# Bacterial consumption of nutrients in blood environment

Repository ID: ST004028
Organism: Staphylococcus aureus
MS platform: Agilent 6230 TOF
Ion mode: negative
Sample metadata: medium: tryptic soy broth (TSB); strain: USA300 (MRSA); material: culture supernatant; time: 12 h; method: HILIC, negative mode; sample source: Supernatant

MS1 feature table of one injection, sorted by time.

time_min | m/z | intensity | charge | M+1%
5.43 | 618.157 | 5.4e3 | - | -
5.43 | 1195.779 | 5.4e3 | 1 | 54
5.45 | 685.141 | 8.5e3 | - | -
5.45 | 1059.801 | 5.9e3 | - | -
5.45 | 753.855 | 5.8e3 | - | -
5.45 | 923.824 | 5.7e3 | - | -
5.45 | 1161.785 | 5.3e3 | - | -
5.47 | 657.386 | 7.2e3 | - | -
5.47 | 1065.309 | 6.9e3 | - | -
5.47 | 719.866 | 6.2e3 | - | -
5.47 | 787.847 | 6.2e3 | - | -
5.48 | 617.154 | 2.0e4 | - | -
5.48 | 957.817 | 5.7e3 | - | -
5.52 | 516.080 | 6.3e3 | - | -
5.52 | 1025.810 | 6.0e3 | - | -
5.53 | 244.129 | 2.5e4 | 1 | 17
5.53 | 312.118 | 2.3e4 | 1 | 17
5.53 | 380.105 | 1.7e4 | 1 | 24
5.55 | 448.092 | 1.0e4 | - | -
5.55 | 1093.801 | 5.4e3 | - | -
5.57 | 1059.344 | 8.0e3 | - | -
5.58 | 787.859 | 6.8e3 | - | -
5.58 | 1127.332 | 6.5e3 | - | -
5.58 | 253.080 | 5.8e3 | - | -
5.58 | 991.836 | 5.2e3 | - | -
5.60 | 889.377 | 8.7e3 | - | -
5.60 | 1025.351 | 8.7e3 | - | -
5.60 | 923.371 | 8.3e3 | - | -
5.60 | 1189.855 | 8.0e3 | - | -
5.60 | 957.363 | 7.7e3 | - | -
5.60 | 148.060 | 7.5e3 | - | -
5.60 | 240.928 | 5.6e3 | - | -
5.60 | 462.109 | 5.3e3 | - | -
5.62 | 238.029 | 3.9e4 | 1 | 10
5.62 | 306.017 | 1.9e4 | - | -
5.62 | 441.993 | 1.2e4 | - | -
5.62 | 577.967 | 1.0e4 | - | -
5.62 | 645.955 | 9.0e3 | - | -
5.62 | 787.395 | 8.4e3 | - | -
5.62 | 509.980 | 8.3e3 | - | -
